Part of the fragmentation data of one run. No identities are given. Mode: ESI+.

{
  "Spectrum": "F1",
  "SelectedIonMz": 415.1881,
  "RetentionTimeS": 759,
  "data": {"116.056": 18, "158.969": 10, "172.117": 24, "236.233": 9, "265.290": 11, "278.285": 9, "314.018": 10, "372.779": 10, "413.311": 11, "415.188": 100}
}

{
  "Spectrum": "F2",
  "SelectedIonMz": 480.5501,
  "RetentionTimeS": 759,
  "data": {"150.995": 11, "167.993": 16, "175.957": 11, "187.966": 11, "199.151": 11, "204.085": 11, "439.129": 19, "440.133": 14, "441.124": 21, "480.547": 100}
}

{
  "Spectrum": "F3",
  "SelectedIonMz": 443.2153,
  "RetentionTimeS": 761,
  "data": {"130.037": 7, "166.083": 6, "184.076": 5, "254.253": 9, "306.906": 5, "400.282": 5, "401.178": 6, "440.421": 5, "441.311": 8, "443.215": 100}
}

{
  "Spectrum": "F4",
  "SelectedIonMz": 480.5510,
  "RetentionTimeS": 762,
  "data": {"142.035": 14, "158.975": 13, "191.056": 15, "242.294": 13, "256.296": 19, "439.140": 34, "462.424": 13, "477.449": 15, "478.337": 24, "480.546": 100}
}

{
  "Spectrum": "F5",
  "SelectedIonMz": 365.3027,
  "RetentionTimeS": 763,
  "data": {"105.033": 5, "110.071": 5, "143.083": 6, "145.099": 6, "150.089": 5, "207.213": 6, "214.169": 6, "363.252": 7, "363.295": 6, "365.300": 100}
}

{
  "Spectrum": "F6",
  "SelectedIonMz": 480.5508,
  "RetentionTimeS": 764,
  "data": {"208.984": 6, "232.950": 7, "281.184": 8, "333.013": 7, "344.813": 9, "439.135": 9, "478.353": 11, "478.444": 7, "478.586": 9, "480.547": 100}
}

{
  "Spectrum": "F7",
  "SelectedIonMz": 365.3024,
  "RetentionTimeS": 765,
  "data": {"90.977": 10, "149.020": 10, "167.031": 8, "184.074": 8, "220.949": 8, "242.121": 8, "249.251": 8, "297.980": 7, "303.274": 7, "365.300": 100}
}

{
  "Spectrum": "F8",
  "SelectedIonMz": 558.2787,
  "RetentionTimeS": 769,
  "data": {"191.180": 7, "233.021": 12, "270.981": 7, "282.279": 11, "336.932": 8, "442.721": 7, "555.448": 10, "556.487": 10, "556.537": 7, "558.277": 100}
}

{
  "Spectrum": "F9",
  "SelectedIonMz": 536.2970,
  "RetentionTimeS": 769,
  "data": {"194.004": 16, "237.014": 38, "255.025": 11, "282.278": 100, "283.283": 18, "300.299": 8, "301.296": 9, "410.766": 8, "534.485": 9, "536.302": 9}
}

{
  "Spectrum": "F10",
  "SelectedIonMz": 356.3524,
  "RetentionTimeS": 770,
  "data": {"117.071": 5, "123.123": 5, "153.167": 4, "184.073": 4, "331.299": 4, "338.146": 4, "338.344": 10, "339.325": 7, "354.324": 5, "356.350": 100}
}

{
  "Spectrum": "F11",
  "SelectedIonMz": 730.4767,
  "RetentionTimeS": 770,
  "data": {"123.121": 5, "243.951": 7, "320.740": 6, "378.332": 100, "379.336": 13, "589.550": 7, "590.542": 6, "591.571": 15, "592.573": 12, "730.475": 31}
}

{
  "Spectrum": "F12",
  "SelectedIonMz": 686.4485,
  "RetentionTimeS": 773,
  "data": {"136.027": 6, "150.128": 6, "226.944": 6, "244.172": 7, "327.247": 6, "328.323": 8, "468.797": 7, "469.357": 6, "638.514": 6, "686.449": 100}
}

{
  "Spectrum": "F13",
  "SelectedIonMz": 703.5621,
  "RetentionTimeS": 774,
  "data": {"122.111": 12, "177.043": 12, "184.072": 100, "219.217": 12, "395.296": 12, "561.519": 58, "562.518": 22, "563.531": 14, "700.331": 18, "701.343": 16}
}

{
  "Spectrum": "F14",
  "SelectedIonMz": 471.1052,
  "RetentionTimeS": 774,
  "data": {"116.053": 36, "118.049": 8, "128.140": 6, "172.116": 31, "173.122": 10, "200.949": 7, "286.029": 8, "468.364": 7, "469.468": 5, "471.104": 100}
}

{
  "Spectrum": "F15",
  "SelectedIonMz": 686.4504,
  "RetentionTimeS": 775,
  "data": {"150.129": 10, "184.069": 8, "197.017": 10, "215.148": 8, "272.913": 9, "328.929": 8, "362.356": 10, "650.717": 9, "684.733": 9, "686.450": 100}
}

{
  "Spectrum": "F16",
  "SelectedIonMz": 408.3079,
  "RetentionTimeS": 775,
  "data": {"118.051": 10, "128.146": 12, "172.115": 58, "173.122": 10, "176.160": 10, "184.074": 28, "185.070": 9, "204.089": 19, "406.324": 20, "408.307": 100}
}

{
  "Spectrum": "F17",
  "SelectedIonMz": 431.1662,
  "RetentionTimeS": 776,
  "data": {"116.054": 8, "150.128": 5, "172.115": 27, "173.121": 5, "203.190": 5, "226.955": 6, "227.076": 89, "229.075": 10, "245.089": 19, "431.165": 100}
}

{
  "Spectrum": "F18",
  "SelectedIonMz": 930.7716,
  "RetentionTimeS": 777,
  "data": {"158.965": 6, "172.115": 7, "270.317": 7, "409.178": 11, "431.165": 6, "517.076": 9, "518.080": 7, "522.594": 100, "523.599": 54, "524.599": 8}
}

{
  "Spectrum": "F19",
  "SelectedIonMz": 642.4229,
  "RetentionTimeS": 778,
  "data": {"200.955": 3, "264.267": 6, "287.240": 5, "310.887": 3, "392.930": 3, "459.290": 4, "505.888": 4, "637.348": 4, "640.575": 4, "642.421": 100}
}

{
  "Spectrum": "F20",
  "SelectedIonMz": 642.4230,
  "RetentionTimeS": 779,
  "data": {"150.128": 14, "158.963": 9, "173.075": 8, "243.156": 9, "264.264": 9, "336.925": 9, "419.196": 9, "639.375": 8, "640.585": 8, "642.423": 100}
}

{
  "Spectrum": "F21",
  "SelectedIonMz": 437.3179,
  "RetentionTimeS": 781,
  "data": {"161.143": 11, "226.948": 15, "268.266": 21, "296.293": 15, "310.663": 11, "391.295": 11, "434.395": 25, "435.324": 15, "435.389": 21, "437.316": 100}
}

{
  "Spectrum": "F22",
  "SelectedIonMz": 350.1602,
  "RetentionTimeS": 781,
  "data": {"125.002": 5, "166.986": 9, "167.995": 48, "168.996": 10, "169.990": 7, "184.072": 24, "264.271": 19, "307.188": 6, "335.221": 5, "350.159": 100}
}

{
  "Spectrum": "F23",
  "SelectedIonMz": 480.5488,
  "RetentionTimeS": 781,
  "data": {"131.008": 6, "166.163": 6, "226.168": 7, "228.284": 8, "236.040": 6, "282.278": 8, "312.310": 6, "478.338": 13, "478.441": 14, "480.548": 100}
}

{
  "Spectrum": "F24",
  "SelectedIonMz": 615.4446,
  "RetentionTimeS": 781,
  "data": {"206.005": 13, "263.921": 9, "295.047": 12, "329.290": 8, "429.443": 8, "577.328": 13, "611.200": 8, "613.281": 12, "613.451": 9, "615.442": 100}
}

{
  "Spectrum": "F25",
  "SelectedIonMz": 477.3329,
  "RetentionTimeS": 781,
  "data": {"135.002": 16, "216.930": 16, "256.936": 15, "270.980": 18, "389.187": 14, "403.326": 14, "475.098": 15, "475.324": 100, "475.392": 15, "477.332": 67}
}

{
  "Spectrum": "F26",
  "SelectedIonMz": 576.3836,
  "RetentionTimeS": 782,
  "data": {"135.105": 3, "150.126": 11, "151.132": 4, "155.970": 3, "171.115": 5, "321.289": 4, "573.431": 10, "574.313": 3, "574.807": 4, "576.382": 100}
}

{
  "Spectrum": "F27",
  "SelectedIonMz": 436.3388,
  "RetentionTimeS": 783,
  "data": {"166.985": 46, "167.989": 67, "169.002": 57, "240.239": 48, "268.264": 73, "310.884": 50, "357.226": 48, "434.251": 68, "434.384": 63, "436.335": 100}
}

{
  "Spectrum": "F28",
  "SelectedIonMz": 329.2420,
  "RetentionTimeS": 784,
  "data": {"171.169": 12, "244.934": 12, "269.295": 15, "283.284": 12, "285.143": 14, "285.277": 12, "286.279": 18, "292.203": 12, "313.919": 15, "329.241": 100}
}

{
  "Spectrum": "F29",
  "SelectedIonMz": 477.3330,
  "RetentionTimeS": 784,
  "data": {"109.104": 10, "135.001": 10, "167.994": 9, "173.070": 9, "192.967": 9, "404.302": 9, "433.373": 8, "475.316": 34, "475.398": 12, "477.331": 100}
}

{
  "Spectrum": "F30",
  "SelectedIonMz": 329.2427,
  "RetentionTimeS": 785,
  "data": {"243.942": 11, "272.246": 12, "277.121": 11, "285.274": 12, "286.285": 19, "286.312": 24, "311.298": 12, "317.126": 13, "327.231": 12, "329.239": 100}
}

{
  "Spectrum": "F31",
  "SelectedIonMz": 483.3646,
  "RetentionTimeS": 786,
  "data": {"150.134": 11, "156.142": 12, "244.229": 12, "282.287": 14, "310.305": 15, "480.339": 12, "480.451": 11, "480.549": 58, "481.550": 49, "483.366": 100}
}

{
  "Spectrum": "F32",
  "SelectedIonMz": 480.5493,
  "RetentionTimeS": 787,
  "data": {"206.094": 7, "226.217": 6, "227.212": 6, "231.174": 7, "282.289": 6, "437.293": 6, "441.140": 6, "478.335": 10, "478.442": 17, "480.550": 100}
}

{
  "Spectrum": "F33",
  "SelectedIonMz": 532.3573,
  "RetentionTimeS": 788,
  "data": {"135.008": 10, "151.125": 17, "285.224": 9, "329.254": 11, "332.850": 9, "428.866": 10, "515.351": 9, "521.323": 9, "530.489": 11, "532.357": 100}
}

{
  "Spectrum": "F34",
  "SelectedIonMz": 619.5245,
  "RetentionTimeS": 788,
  "data": {"150.126": 14, "289.945": 19, "351.956": 19, "393.969": 30, "455.986": 23, "475.992": 19, "477.987": 18, "540.007": 58, "558.014": 21, "619.525": 100}
}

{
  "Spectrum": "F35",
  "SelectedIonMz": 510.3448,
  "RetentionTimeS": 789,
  "data": {"187.007": 10, "222.093": 10, "297.905": 10, "363.228": 11, "469.304": 11, "507.519": 13, "508.268": 10, "508.542": 17, "508.581": 27, "510.346": 100}
}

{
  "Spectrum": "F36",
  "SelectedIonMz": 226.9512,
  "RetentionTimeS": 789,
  "data": {"134.094": 100, "139.983": 87, "143.961": 89, "158.962": 77, "167.072": 72, "167.183": 52, "184.205": 48, "186.096": 46, "197.103": 77, "212.175": 39}
}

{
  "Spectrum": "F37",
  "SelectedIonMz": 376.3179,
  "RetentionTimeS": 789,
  "data": {"106.953": 8, "109.102": 10, "167.992": 15, "200.865": 8, "238.130": 8, "242.923": 8, "293.136": 8, "294.999": 9, "329.110": 11, "376.317": 100}
}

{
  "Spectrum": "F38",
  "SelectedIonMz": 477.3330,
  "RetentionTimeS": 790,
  "data": {"135.002": 26, "226.952": 8, "270.980": 15, "350.260": 8, "377.223": 14, "433.351": 8, "475.097": 10, "475.326": 34, "475.402": 9, "477.334": 100}
}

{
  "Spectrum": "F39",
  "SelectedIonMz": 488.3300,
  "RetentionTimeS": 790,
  "data": {"95.086": 8, "116.068": 8, "135.001": 8, "226.962": 15, "263.236": 8, "267.151": 9, "433.312": 8, "447.324": 10, "486.381": 10, "488.331": 100}
}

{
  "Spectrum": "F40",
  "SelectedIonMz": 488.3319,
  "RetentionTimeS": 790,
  "data": {"158.963": 12, "188.105": 9, "200.952": 15, "201.955": 9, "309.194": 8, "336.916": 8, "421.230": 8, "486.361": 9, "486.414": 13, "488.331": 100}
}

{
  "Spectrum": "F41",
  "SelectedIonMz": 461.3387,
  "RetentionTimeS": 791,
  "data": {"135.001": 15, "157.098": 11, "199.151": 14, "201.949": 13, "213.005": 11, "264.901": 11, "270.977": 20, "417.338": 11, "459.325": 65, "461.335": 100}
}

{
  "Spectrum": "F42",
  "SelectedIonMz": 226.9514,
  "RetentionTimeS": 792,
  "data": {"90.977": 63, "99.960": 42, "145.106": 47, "145.948": 45, "158.964": 100, "167.170": 50, "187.124": 43, "195.085": 50, "196.110": 46, "209.157": 51}
}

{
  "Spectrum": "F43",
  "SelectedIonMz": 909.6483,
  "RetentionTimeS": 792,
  "data": {"118.036": 8, "146.979": 9, "209.917": 9, "244.981": 8, "270.975": 18, "453.328": 8, "468.366": 8, "523.601": 8, "844.784": 9, "909.645": 100}
}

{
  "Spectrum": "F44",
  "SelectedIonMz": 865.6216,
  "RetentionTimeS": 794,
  "data": {"200.949": 8, "226.951": 8, "265.957": 11, "272.000": 8, "286.970": 7, "521.826": 7, "563.523": 8, "693.860": 7, "701.678": 7, "865.616": 100}
}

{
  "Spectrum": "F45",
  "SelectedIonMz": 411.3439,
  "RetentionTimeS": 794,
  "data": {"116.044": 20, "137.134": 20, "143.064": 18, "161.071": 28, "167.188": 20, "184.079": 19, "203.136": 17, "216.925": 17, "301.144": 20, "411.342": 100}
}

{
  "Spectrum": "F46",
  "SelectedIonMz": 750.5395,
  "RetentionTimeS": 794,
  "data": {"184.070": 16, "185.994": 13, "301.140": 16, "326.223": 12, "400.314": 13, "413.266": 100, "414.268": 23, "747.496": 13, "748.506": 12, "750.534": 35}
}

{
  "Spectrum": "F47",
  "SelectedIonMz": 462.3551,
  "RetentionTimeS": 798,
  "data": {"166.080": 4, "254.253": 3, "287.953": 2, "395.321": 2, "401.322": 2, "423.301": 2, "429.901": 2, "459.313": 2, "460.315": 2, "462.355": 100}
}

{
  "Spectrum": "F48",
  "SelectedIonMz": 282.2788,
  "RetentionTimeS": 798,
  "data": {"109.102": 20, "116.109": 23, "141.158": 21, "157.840": 20, "196.978": 19, "213.037": 25, "264.089": 19, "266.286": 31, "280.214": 18, "282.278": 100}
}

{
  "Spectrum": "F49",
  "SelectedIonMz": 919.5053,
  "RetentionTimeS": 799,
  "data": {"189.972": 2, "462.361": 1, "471.246": 100, "472.250": 31, "473.248": 8, "474.250": 1, "475.385": 25, "476.392": 3, "477.384": 1}
}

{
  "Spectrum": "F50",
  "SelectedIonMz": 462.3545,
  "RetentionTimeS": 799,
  "data": {"132.965": 9, "135.002": 8, "135.112": 10, "150.129": 29, "166.080": 8, "200.955": 18, "208.108": 7, "254.250": 7, "319.263": 7, "462.353": 100}
}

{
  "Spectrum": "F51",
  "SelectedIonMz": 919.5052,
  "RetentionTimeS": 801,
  "data": {"135.001": 7, "465.347": 7, "471.246": 100, "472.247": 53, "473.240": 11, "474.246": 9, "475.387": 11, "476.381": 9, "650.592": 8, "916.580": 8}
}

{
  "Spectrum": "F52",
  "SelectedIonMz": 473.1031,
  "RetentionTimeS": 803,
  "data": {"116.054": 22, "135.003": 27, "172.116": 36, "200.952": 19, "270.977": 53, "336.924": 19, "470.384": 18, "471.104": 60, "471.250": 64, "473.106": 100}
}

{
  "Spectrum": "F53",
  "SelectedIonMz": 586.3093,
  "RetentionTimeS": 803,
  "data": {"134.096": 7, "216.028": 8, "233.017": 20, "284.294": 10, "310.311": 10, "543.450": 8, "584.428": 9, "584.509": 8, "584.625": 9, "586.312": 100}
}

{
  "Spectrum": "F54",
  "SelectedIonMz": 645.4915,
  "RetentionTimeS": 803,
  "data": {"150.126": 9, "151.129": 4, "190.935": 4, "272.200": 4, "357.188": 3, "469.392": 4, "578.458": 3, "643.357": 3, "643.421": 5, "645.490": 100}
}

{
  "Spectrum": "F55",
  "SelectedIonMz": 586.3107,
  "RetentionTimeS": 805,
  "data": {"150.126": 27, "156.142": 11, "233.021": 11, "268.075": 12, "284.290": 13, "285.304": 12, "301.087": 9, "310.306": 12, "584.333": 100, "586.316": 38}
}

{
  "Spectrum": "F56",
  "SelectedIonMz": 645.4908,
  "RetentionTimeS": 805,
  "data": {"150.127": 32, "264.269": 15, "300.001": 15, "409.219": 16, "443.194": 14, "507.452": 16, "608.445": 21, "642.528": 15, "642.592": 28, "645.490": 100}
}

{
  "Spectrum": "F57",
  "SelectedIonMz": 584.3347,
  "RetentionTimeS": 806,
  "data": {"135.006": 9, "150.129": 9, "156.139": 12, "172.115": 9, "210.093": 11, "341.255": 14, "456.180": 8, "582.400": 13, "582.579": 9, "584.332": 100}
}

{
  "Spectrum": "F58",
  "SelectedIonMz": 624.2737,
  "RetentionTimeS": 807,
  "data": {"150.125": 5, "291.936": 5, "331.948": 7, "393.971": 7, "413.971": 7, "475.996": 5, "477.987": 7, "540.003": 15, "558.011": 7, "622.029": 100}
}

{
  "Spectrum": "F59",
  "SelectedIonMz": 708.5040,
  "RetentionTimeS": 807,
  "data": {"150.127": 39, "164.011": 23, "439.202": 33, "495.267": 51, "496.262": 21, "552.327": 33, "663.447": 74, "664.449": 33, "706.566": 20, "708.508": 100}
}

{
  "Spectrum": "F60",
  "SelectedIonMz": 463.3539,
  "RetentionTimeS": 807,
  "data": {"135.001": 27, "172.108": 14, "256.961": 13, "257.948": 13, "395.217": 14, "405.359": 14, "460.380": 28, "461.334": 66, "461.381": 25, "463.355": 100}
}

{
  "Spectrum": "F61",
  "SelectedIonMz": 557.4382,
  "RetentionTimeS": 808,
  "data": {"130.159": 5, "150.126": 5, "164.150": 4, "182.207": 5, "260.094": 4, "352.896": 4, "515.391": 4, "515.996": 4, "532.000": 4, "557.438": 100}
}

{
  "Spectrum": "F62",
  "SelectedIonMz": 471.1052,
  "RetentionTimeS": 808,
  "data": {"116.051": 8, "135.002": 8, "172.114": 14, "173.119": 10, "200.954": 5, "265.963": 7, "468.466": 6, "468.531": 7, "469.384": 100, "471.102": 25}
}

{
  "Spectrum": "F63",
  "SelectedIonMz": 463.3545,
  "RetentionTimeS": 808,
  "data": {"135.005": 18, "144.079": 8, "172.123": 7, "226.947": 8, "243.283": 9, "328.892": 15, "397.416": 8, "419.329": 7, "461.336": 42, "463.354": 100}
}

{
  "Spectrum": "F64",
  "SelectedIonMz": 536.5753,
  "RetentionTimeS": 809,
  "data": {"174.119": 6, "262.075": 6, "284.293": 13, "336.928": 6, "364.910": 6, "366.318": 7, "472.129": 7, "497.383": 9, "534.497": 18, "536.575": 100}
}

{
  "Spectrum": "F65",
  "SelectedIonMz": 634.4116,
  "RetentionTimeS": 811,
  "data": {"150.127": 20, "226.951": 13, "419.275": 44, "420.272": 18, "430.914": 17, "445.288": 28, "446.293": 15, "631.475": 13, "632.424": 17, "634.409": 100}
}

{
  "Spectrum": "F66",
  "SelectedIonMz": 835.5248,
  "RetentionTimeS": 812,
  "data": {"173.078": 100, "174.082": 6, "226.951": 18, "366.904": 5, "399.211": 5, "406.368": 12, "441.288": 6, "653.603": 8, "772.521": 5, "831.644": 10}
}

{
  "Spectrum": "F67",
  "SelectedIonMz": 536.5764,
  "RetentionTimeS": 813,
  "data": {"134.999": 12, "172.113": 12, "218.927": 12, "264.276": 12, "265.963": 18, "284.295": 33, "497.352": 18, "534.412": 15, "534.499": 35, "536.574": 100}
}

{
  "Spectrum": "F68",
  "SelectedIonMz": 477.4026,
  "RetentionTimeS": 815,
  "data": {"135.004": 5, "167.993": 4, "270.981": 3, "283.277": 3, "437.277": 3, "449.336": 3, "475.096": 5, "475.327": 8, "475.384": 10, "477.402": 100}
}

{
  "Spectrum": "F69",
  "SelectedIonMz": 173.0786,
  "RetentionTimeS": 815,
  "data": {"107.072": 11, "133.086": 14, "135.105": 26, "146.098": 10, "158.100": 18, "160.976": 7, "173.076": 100}
}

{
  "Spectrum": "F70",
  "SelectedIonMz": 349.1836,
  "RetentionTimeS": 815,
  "data": {"150.127": 7, "167.077": 13, "167.989": 9, "184.079": 8, "308.274": 6, "309.194": 8, "334.132": 6, "349.185": 100}
}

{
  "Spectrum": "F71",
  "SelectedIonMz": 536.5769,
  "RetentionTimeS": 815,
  "data": {"109.106": 7, "150.128": 15, "265.966": 7, "269.191": 7, "284.294": 8, "292.206": 6, "370.278": 7, "493.317": 6, "534.503": 17, "536.574": 100}
}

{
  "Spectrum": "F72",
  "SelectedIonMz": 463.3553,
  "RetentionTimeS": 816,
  "data": {"136.004": 4, "172.126": 4, "226.949": 4, "244.978": 3, "282.277": 5, "296.294": 29, "297.292": 11, "331.163": 3, "461.340": 11, "463.353": 100}
}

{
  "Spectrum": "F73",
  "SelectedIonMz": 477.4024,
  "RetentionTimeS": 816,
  "data": {"135.004": 7, "148.125": 5, "183.092": 6, "270.981": 6, "271.980": 6, "364.286": 6, "416.269": 6, "459.326": 6, "475.392": 7, "477.403": 100}
}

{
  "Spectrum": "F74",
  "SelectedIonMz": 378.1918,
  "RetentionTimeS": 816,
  "data": {"107.964": 2, "135.011": 2, "158.963": 2, "166.986": 5, "167.993": 48, "168.997": 8, "169.990": 7, "226.950": 2, "361.186": 2, "378.193": 100}
}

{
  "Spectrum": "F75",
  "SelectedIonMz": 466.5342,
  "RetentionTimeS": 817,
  "data": {"150.035": 3, "215.256": 3, "226.958": 2, "242.284": 5, "252.173": 2, "427.302": 3, "463.351": 7, "464.357": 30, "464.459": 3, "466.534": 100}
}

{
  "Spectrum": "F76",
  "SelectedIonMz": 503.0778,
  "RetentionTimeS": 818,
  "data": {"412.267": 11, "459.321": 13, "460.324": 22, "461.339": 46, "462.352": 12, "463.352": 100, "464.362": 27, "500.420": 21, "501.332": 21, "501.389": 18}
}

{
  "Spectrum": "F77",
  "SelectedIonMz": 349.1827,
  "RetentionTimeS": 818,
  "data": {"167.997": 8, "177.009": 5, "240.964": 7, "254.942": 4, "289.200": 8, "306.251": 6, "306.331": 9, "307.262": 4, "347.312": 10, "349.182": 100}
}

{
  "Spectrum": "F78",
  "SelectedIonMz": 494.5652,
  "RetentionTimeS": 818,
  "data": {"134.996": 11, "158.982": 8, "173.070": 8, "454.216": 39, "455.213": 11, "455.330": 23, "456.216": 16, "456.343": 10, "492.451": 25, "494.562": 100}
}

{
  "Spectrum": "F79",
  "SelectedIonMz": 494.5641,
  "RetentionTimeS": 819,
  "data": {"226.955": 10, "451.305": 9, "453.314": 11, "454.219": 31, "455.229": 15, "456.209": 11, "456.339": 10, "491.446": 18, "492.452": 18, "494.564": 100}
}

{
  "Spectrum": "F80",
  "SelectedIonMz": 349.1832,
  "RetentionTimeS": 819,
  "data": {"167.994": 8, "177.041": 8, "201.082": 9, "207.047": 7, "209.076": 8, "234.124": 7, "307.276": 7, "331.217": 7, "347.327": 7, "349.185": 100}
}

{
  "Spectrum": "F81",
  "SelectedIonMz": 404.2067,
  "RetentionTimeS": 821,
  "data": {"107.087": 10, "155.012": 9, "167.993": 60, "168.028": 8, "169.994": 12, "246.243": 9, "254.196": 9, "270.970": 8, "295.201": 8, "404.206": 100}
}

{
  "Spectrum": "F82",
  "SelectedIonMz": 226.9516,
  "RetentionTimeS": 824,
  "data": {"126.971": 55, "128.144": 38, "129.146": 42, "139.153": 47, "158.964": 100, "161.977": 33, "163.959": 30, "185.209": 52, "225.131": 30, "225.200": 44}
}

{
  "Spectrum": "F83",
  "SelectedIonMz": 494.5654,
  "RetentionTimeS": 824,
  "data": {"135.008": 3, "216.916": 3, "242.278": 8, "270.311": 5, "283.197": 3, "314.271": 3, "455.331": 4, "491.379": 3, "492.450": 9, "494.565": 100}
}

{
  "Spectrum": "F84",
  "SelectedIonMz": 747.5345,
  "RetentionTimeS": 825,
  "data": {"150.128": 7, "226.948": 10, "345.238": 8, "679.546": 100, "680.545": 28, "682.548": 11, "710.397": 8, "711.363": 8, "744.572": 7, "747.533": 7}
}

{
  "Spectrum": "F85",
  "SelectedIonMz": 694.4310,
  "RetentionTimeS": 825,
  "data": {"150.129": 20, "396.144": 21, "398.162": 17, "424.138": 86, "425.144": 38, "560.495": 42, "561.493": 20, "691.455": 18, "692.345": 25, "694.431": 100}
}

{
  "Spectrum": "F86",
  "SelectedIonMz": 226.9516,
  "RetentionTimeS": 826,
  "data": {"100.113": 100, "111.080": 56, "121.087": 79, "158.961": 78, "167.147": 66, "169.081": 75, "173.141": 51, "184.202": 64, "208.168": 47, "225.140": 57}
}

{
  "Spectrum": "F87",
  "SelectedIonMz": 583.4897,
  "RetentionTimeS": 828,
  "data": {"150.126": 55, "217.105": 14, "225.164": 14, "226.953": 14, "296.292": 20, "379.914": 16, "539.433": 20, "580.578": 15, "581.472": 15, "583.489": 100}
}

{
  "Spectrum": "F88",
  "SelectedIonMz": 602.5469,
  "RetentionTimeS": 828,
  "data": {"116.048": 6, "135.104": 8, "136.106": 10, "150.127": 100, "362.242": 6, "560.492": 6, "600.435": 8, "600.471": 10, "600.565": 7, "602.541": 13}
}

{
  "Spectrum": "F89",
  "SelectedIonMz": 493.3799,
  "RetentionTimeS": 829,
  "data": {"212.109": 6, "242.284": 6, "270.315": 7, "282.277": 15, "283.281": 8, "449.338": 3, "450.337": 3, "490.431": 4, "491.434": 4, "493.380": 100}
}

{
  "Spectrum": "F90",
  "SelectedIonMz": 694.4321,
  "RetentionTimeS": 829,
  "data": {"135.003": 15, "150.127": 14, "151.134": 17, "270.975": 12, "424.139": 100, "425.142": 33, "426.140": 20, "560.496": 31, "561.508": 24, "694.429": 64}
}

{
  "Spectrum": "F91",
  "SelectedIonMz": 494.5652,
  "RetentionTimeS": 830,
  "data": {"226.950": 2, "242.282": 4, "243.288": 1, "270.313": 2, "282.278": 4, "284.285": 2, "405.339": 1, "492.402": 2, "492.459": 2, "494.565": 100}
}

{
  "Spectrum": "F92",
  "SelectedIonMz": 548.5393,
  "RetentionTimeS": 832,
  "data": {"123.121": 36, "150.126": 100, "151.127": 41, "175.946": 36, "265.271": 52, "298.349": 54, "381.305": 45, "546.410": 38, "546.457": 40, "546.501": 71}
}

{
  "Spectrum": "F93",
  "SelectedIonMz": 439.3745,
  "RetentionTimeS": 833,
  "data": {"158.970": 8, "163.050": 9, "172.116": 17, "243.939": 10, "309.044": 8, "379.310": 9, "391.362": 8, "437.208": 10, "437.309": 9, "439.374": 100}
}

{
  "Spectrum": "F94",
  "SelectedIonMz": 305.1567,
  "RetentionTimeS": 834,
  "data": {"220.175": 6, "238.911": 6, "284.129": 4, "302.114": 3, "303.170": 6, "303.329": 11, "305.156": 100}
}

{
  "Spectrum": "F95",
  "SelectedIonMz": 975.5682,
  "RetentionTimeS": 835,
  "data": {"158.968": 4, "226.952": 4, "284.236": 5, "355.948": 3, "430.904": 3, "462.865": 4, "499.278": 100, "500.280": 29, "501.269": 18, "839.021": 4}
}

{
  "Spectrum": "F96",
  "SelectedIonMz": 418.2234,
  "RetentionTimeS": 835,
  "data": {"136.020": 9, "158.964": 5, "166.985": 16, "167.993": 82, "168.994": 11, "169.990": 10, "216.921": 4, "349.169": 5, "416.218": 5, "418.222": 100}
}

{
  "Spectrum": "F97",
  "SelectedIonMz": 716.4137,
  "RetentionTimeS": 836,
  "data": {"116.055": 14, "150.126": 40, "239.151": 12, "377.324": 12, "447.979": 12, "575.525": 16, "577.508": 14, "713.544": 20, "714.649": 15, "716.413": 100}
}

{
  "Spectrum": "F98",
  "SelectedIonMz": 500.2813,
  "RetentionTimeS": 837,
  "data": {"226.952": 54, "311.316": 28, "457.342": 40, "459.323": 26, "461.337": 91, "462.338": 27, "463.359": 23, "497.572": 40, "498.406": 58, "500.281": 100}
}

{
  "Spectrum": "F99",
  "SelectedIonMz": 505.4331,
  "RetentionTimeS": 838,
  "data": {"216.924": 37, "254.251": 25, "256.263": 99, "284.294": 53, "461.334": 60, "463.350": 100, "464.347": 42, "465.376": 46, "503.427": 42, "505.440": 56}
}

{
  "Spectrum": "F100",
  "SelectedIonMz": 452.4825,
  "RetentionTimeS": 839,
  "data": {"167.997": 19, "171.154": 11, "228.232": 11, "259.154": 12, "279.069": 10, "282.280": 12, "284.290": 13, "298.310": 10, "450.418": 11, "452.481": 100}
}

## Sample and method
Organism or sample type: Veillonella oral taxon 158
Mass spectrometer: maXis
Material: biofilm extract
Study: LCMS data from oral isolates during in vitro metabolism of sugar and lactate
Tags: oral bacteria
